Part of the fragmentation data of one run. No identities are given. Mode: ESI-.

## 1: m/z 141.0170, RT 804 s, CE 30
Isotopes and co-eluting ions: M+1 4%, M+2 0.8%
"#","m/z","norm. int."
"1","59.0138","999"

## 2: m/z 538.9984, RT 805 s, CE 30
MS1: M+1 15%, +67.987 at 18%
"#","m/z","norm. int."
"1","59.0138","262"
"2","61.9883","188"
"3","174.9924","74"
"4","217.0029","999"
"5","218.0064","70"
"6","374.9923","436"
"7","375.9957","51"

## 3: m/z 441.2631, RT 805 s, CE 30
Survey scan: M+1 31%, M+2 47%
"#","m/z","norm. int."
"1","59.0138","187"
"2","61.9883","71"
"3","174.9924","121"
"4","194.9554","68"
"5","201.0254","131"
"6","202.9874","314"
"7","217.0029","999"
"8","218.0064","57"
"9","359.0148","143"
"10","360.0169","41"
"11","360.9761","101"
"12","374.9929","42"

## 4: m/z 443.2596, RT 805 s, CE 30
"#","m/z","norm. int."
"1","59.0138","308"
"2","61.9883","183"
"3","116.9723","46"
"4","174.9924","186"
"5","201.0256","63"
"6","202.0270","42"
"7","202.9874","652"
"8","203.0234","47"
"9","217.0029","999"
"10","218.0063","122"
"11","219.9774","145"
"12","279.0397","46"
"13","359.0150","49"
"14","360.0160","46"
"15","360.9760","202"
"16","361.0147","49"
"17","374.9927","63"

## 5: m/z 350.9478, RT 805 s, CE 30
"#","m/z","norm. int."
"1","59.0137","74"
"2","61.9883","99"
"3","150.9482","85"
"4","187.0097","125"
"5","192.9585","999"
"6","193.9622","49"
"7","194.9556","124"
"8","201.0255","102"
"9","252.9156","145"
"10","270.9262","204"

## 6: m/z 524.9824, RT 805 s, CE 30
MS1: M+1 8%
"#","m/z","norm. int."
"1","59.0138","190"
"2","61.9883","194"
"3","174.9924","109"
"4","201.0253","81"
"5","202.9875","424"
"6","217.0029","999"
"7","218.0062","84"
"8","219.9776","72"
"9","359.0147","102"
"10","360.0164","42"
"11","360.9760","216"
"12","361.0151","42"
"13","374.9924","127"

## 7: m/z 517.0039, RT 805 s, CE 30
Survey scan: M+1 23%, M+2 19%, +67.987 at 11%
"#","m/z","norm. int."
"1","59.0138","177"
"2","61.9883","100"
"3","174.9924","106"
"4","192.9586","81"
"5","194.9554","65"
"6","201.0255","60"
"7","202.9873","61"
"8","217.0029","999"
"9","218.0063","72"
"10","270.9262","73"
"11","359.0146","45"
"12","374.9922","236"

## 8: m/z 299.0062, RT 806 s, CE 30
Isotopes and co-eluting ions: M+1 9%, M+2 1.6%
"#","m/z","norm. int."
"1","59.0138","465"
"2","174.9925","255"
"3","217.0029","999"
"4","218.0064","77"

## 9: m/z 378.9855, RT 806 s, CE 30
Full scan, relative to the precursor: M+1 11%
"#","m/z","norm. int."
"1","59.0138","183"
"2","61.9883","174"
"3","174.9924","110"
"4","217.0029","999"
"5","219.9777","86"
"6","220.9960","105"
"7","226.9870","59"
"8","336.9936","55"

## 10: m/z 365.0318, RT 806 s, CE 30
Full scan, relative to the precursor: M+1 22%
"#","m/z","norm. int."
"1","59.0138","356"
"2","61.9883","121"
"3","174.9925","88"
"4","201.0256","999"
"5","202.0272","203"
"6","202.9874","399"
"7","203.0214","51"
"8","217.0029","312"
"9","220.9961","55"

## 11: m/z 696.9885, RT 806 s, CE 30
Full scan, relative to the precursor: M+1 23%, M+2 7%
"#","m/z","norm. int."
"1","59.0137","99"
"2","61.9883","107"
"3","141.0168","51"
"4","174.9927","51"
"5","217.0029","999"
"6","218.0064","71"
"7","374.9922","527"
"8","375.9966","69"
"9","532.9820","160"

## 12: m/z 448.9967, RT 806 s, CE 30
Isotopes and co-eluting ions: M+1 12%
"#","m/z","norm. int."
"1","59.0138","312"
"2","61.9883","537"
"3","174.9923","131"
"4","192.9589","55"
"5","201.0255","431"
"6","202.0273","184"
"7","202.9874","905"
"8","203.0220","120"
"9","203.9888","54"
"10","217.0029","999"
"11","218.0065","65"
"12","282.9957","40"
"13","283.0297","80"
"14","284.9905","115"
"15","299.0291","124"
"16","389.0770","48"

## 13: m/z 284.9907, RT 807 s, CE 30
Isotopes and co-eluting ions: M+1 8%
"#","m/z","norm. int."
"1","59.0138","999"
"2","61.9883","106"
"3","157.0354","72"
"4","160.9769","104"
"5","174.9924","348"
"6","201.0255","979"
"7","202.0271","383"
"8","202.9875","921"
"9","203.0226","416"
"10","203.9903","44"
"11","217.0030","370"
"12","283.2642","598"

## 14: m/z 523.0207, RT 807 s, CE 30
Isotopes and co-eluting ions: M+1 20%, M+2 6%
"#","m/z","norm. int."
"1","59.0137","167"
"2","61.9883","192"
"3","174.9925","80"
"4","201.0257","145"
"5","202.9874","140"
"6","217.0029","999"
"7","218.0065","63"
"8","359.0148","223"
"9","360.0161","55"
"10","360.9758","80"
"11","374.9923","60"

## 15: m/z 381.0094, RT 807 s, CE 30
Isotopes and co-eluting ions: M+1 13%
"#","m/z","norm. int."
"1","59.0138","163"
"2","61.9883","41"
"3","174.9924","116"
"4","217.0029","999"
"5","218.0063","77"

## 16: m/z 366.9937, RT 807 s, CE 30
"#","m/z","norm. int."
"1","59.0138","428"
"2","61.9883","175"
"3","141.0170","45"
"4","174.9925","224"
"5","201.0256","615"
"6","202.0273","226"
"7","202.9875","999"
"8","203.0224","224"
"9","203.9890","51"
"10","217.0029","762"
"11","218.0070","56"

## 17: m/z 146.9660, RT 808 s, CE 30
"#","m/z","norm. int."
"1","61.9883","999"

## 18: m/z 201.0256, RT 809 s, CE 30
"#","m/z","norm. int."
"1","59.0138","999"
"2","157.0356","86"
"3","159.0151","41"
"4","174.9924","45"
"5","201.0255","191"

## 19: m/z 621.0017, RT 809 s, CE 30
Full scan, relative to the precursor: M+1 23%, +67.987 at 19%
"#","m/z","norm. int."
"1","59.0137","108"
"2","61.9883","168"
"3","174.9926","52"
"4","217.0029","999"
"5","218.0063","68"
"6","374.9923","619"
"7","375.9954","70"

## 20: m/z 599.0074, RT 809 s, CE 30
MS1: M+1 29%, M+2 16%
"#","m/z","norm. int."
"1","59.0138","136"
"2","61.9883","185"
"3","174.9924","60"
"4","202.9873","57"
"5","217.0029","999"
"6","218.0064","52"
"7","359.0154","41"
"8","374.9922","375"
"9","375.9971","46"

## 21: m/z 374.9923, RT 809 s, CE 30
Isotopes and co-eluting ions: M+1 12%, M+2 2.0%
"#","m/z","norm. int."
"1","59.0138","235"
"2","174.9924","183"
"3","217.0029","999"
"4","218.0063","68"

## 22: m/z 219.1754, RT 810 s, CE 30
"#","m/z","norm. int."
"1","59.0138","999"
"2","60.0172","121"
"3","61.9883","145"
"4","174.9924","390"
"5","175.9959","103"
"6","178.9854","61"
"7","217.0030","229"
"8","219.1753","99"

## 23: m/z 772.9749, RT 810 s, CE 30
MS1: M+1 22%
"#","m/z","norm. int."
"1","59.0138","90"
"2","61.9883","227"
"3","217.0030","999"
"4","218.0063","70"
"5","374.9920","547"
"6","375.9956","63"
"7","532.9823","79"

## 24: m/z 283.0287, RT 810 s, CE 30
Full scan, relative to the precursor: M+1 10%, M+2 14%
"#","m/z","norm. int."
"1","59.0138","511"
"2","157.0356","58"
"3","201.0255","999"
"4","202.0271","198"
"5","202.9874","130"
"6","203.0224","62"
"7","217.0030","62"

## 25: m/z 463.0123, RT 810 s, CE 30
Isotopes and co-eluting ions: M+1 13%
"#","m/z","norm. int."
"1","59.0138","134"
"2","61.9883","159"
"3","174.9925","71"
"4","217.0030","999"
"5","218.0065","72"
"6","299.0060","82"

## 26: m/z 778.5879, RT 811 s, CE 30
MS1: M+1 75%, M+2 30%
"#","m/z","norm. int."
"1","59.0138","110"
"2","61.9883","999"
"3","217.0029","344"
"4","374.9925","196"
"5","532.9820","74"

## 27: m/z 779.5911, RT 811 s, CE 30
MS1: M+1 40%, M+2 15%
"#","m/z","norm. int."
"1","59.0138","53"
"2","61.9883","999"
"3","217.0029","188"
"4","374.9925","109"

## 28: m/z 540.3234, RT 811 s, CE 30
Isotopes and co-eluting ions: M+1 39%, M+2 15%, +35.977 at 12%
"#","m/z","norm. int."
"1","59.0138","172"
"2","61.9883","317"
"3","174.9924","75"
"4","217.0029","999"
"5","218.0064","93"
"6","374.9923","407"
"7","375.9959","60"

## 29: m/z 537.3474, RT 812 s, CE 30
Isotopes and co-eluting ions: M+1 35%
"#","m/z","norm. int."
"1","59.0138","290"
"2","61.9883","123"
"3","174.9923","68"
"4","217.0029","999"
"5","374.9923","436"
"6","477.3257","40"

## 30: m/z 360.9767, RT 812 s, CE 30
"#","m/z","norm. int."
"1","59.0138","439"
"2","61.9883","49"
"3","174.9925","229"
"4","201.0254","196"
"5","202.0271","69"
"6","202.9875","222"
"7","203.0226","62"
"8","217.0029","999"
"9","218.0063","130"

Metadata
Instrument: Thermo Q Exactive Orbitrap
Study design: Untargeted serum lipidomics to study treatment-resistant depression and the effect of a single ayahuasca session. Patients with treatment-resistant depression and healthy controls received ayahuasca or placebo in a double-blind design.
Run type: blank
Project: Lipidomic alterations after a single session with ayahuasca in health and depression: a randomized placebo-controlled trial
